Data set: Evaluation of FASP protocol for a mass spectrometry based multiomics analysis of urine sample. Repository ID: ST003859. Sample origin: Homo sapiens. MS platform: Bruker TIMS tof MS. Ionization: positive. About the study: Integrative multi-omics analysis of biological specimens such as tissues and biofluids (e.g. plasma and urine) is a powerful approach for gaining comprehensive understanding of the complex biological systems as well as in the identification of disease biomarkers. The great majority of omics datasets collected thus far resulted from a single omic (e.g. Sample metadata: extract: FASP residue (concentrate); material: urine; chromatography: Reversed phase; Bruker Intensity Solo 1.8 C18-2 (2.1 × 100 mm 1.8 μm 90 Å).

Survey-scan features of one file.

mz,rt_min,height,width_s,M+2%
851.8991,5.84,2.5e3,5,-
192.1007,5.84,2.2e3,9,-
231.1681,5.85,9.3e3,5,-
89.0591,5.85,3.6e3,6,-
851.6479,5.85,2.5e3,5,-
171.1112,5.85,2.4e3,6,-
45.0333,5.85,2.2e3,8,-
195.1113,5.86,7.0e3,6,-
847.6498,5.86,5.6e3,5,-
770.8602,5.86,5.0e3,6,-
474.1696,5.86,4.4e3,5,-
209.1156,5.86,4.1e3,5,-
847.3984,5.86,3.2e3,6,-
401.1769,5.86,2.6e3,7,-
189.1218,5.86,2.4e3,6,-
258.1426,5.86,2.3e3,6,-
44.0492,5.86,2.2e3,22,-
240.1319,5.86,9.2e3,5,-
330.1451,5.86,8.1e3,5,-
457.1780,5.86,7.0e3,4,-
317.2041,5.86,6.1e3,5,-
403.1568,5.86,6.1e3,5,-
227.1261,5.86,6.0e3,5,-
554.6743,5.86,4.3e3,5,-
268.1274,5.86,3.6e3,5,-
693.0907,5.86,3.4e3,5,-
554.4744,5.86,2.7e3,8,-
243.1318,5.86,2.7e3,14,-
555.0753,5.86,2.3e3,5,-
1121.1868,5.86,2.1e3,4,-
70.0282,5.87,5.5e3,5,-
162.0535,5.87,4.5e3,5,-
488.1579,5.87,4.4e3,5,-
173.0541,5.87,3.8e3,6,-
692.8394,5.87,2.6e3,5,-
462.2291,5.87,2.1e3,5,-
245.1477,5.88,9.7e3,4,-
426.1945,5.88,5.7e3,5,-
607.2439,5.88,3.7e3,4,-
554.8745,5.88,3.5e3,5,-
462.3965,5.88,3.4e3,4,-
325.1732,5.88,2.6e3,6,-
348.1985,5.88,2.3e3,5,-
244.1159,5.89,5.2e3,5,-
726.0031,5.89,3.9e3,4,-
1088.5018,5.89,2.9e3,4,-
309.0512,5.89,2.2e3,6,-
542.1720,5.89,2.1e3,4,-
229.1164,5.91,8.9e3,7,-
183.1111,5.91,7.0e3,6,-
275.1077,5.91,4.4e3,6,-
270.1311,5.91,4.2e3,4,-
405.1263,5.91,2.9e3,4,-
402.2203,5.91,2.5e3,7,-
151.0740,5.91,2.3e3,6,-
198.1106,5.91,2.3e3,5,-
326.1569,5.92,1.1e4,4,-
142.0635,5.92,6.8e3,5,-
643.2552,5.92,4.2e3,4,-
287.1572,5.92,2.5e3,6,-
75.0223,5.92,2.2e3,5,-
170.0584,5.93,1.2e4,5,-
62.0145,5.93,8.3e3,5,-
159.0901,5.93,6.8e3,4,-
132.0795,5.93,5.2e3,5,-
549.2024,5.93,4.5e3,4,-
452.2440,5.93,4.2e3,4,-
607.2077,5.93,3.7e3,4,-
409.1828,5.93,3.5e3,4,-
439.1689,5.93,3.5e3,7,-
775.8487,5.93,2.8e3,6,-
261.0879,5.93,2.8e3,5,-
117.0687,5.93,2.8e3,6,-
130.0640,5.93,2.2e3,6,-
63.0223,5.94,1.1e4,6,-
61.0068,5.94,9.6e3,5,-
90.0450,5.94,5.1e3,5,-
864.9064,5.94,5.0e3,4,-
74.0144,5.94,4.7e3,4,-
616.2369,5.94,4.2e3,5,-
485.1989,5.94,3.6e3,4,-
53.0381,5.94,3.2e3,5,-
311.1208,5.94,2.9e3,6,-
885.3143,5.94,2.8e3,3,-
253.1256,5.94,2.5e3,4,-
50.0148,5.94,2.4e3,7,-
621.1877,5.94,2.1e3,4,-
53.0017,5.95,5.4e3,4,-
92.0488,5.95,4.3e3,7,-
285.1420,5.95,4.2e3,5,-
51.0225,5.95,2.6e3,5,-
77.0379,5.95,2.3e3,6,-
258.1102,5.96,5.0e3,4,-
154.0486,5.96,4.8e3,6,-
295.1624,5.97,1.1e4,5,-
124.0494,5.97,1.0e4,5,-
687.3551,5.97,8.6e3,4,-
264.0846,5.97,5.3e3,5,-
373.1091,5.97,4.4e3,8,-
60.0803,5.97,3.8e3,5,-
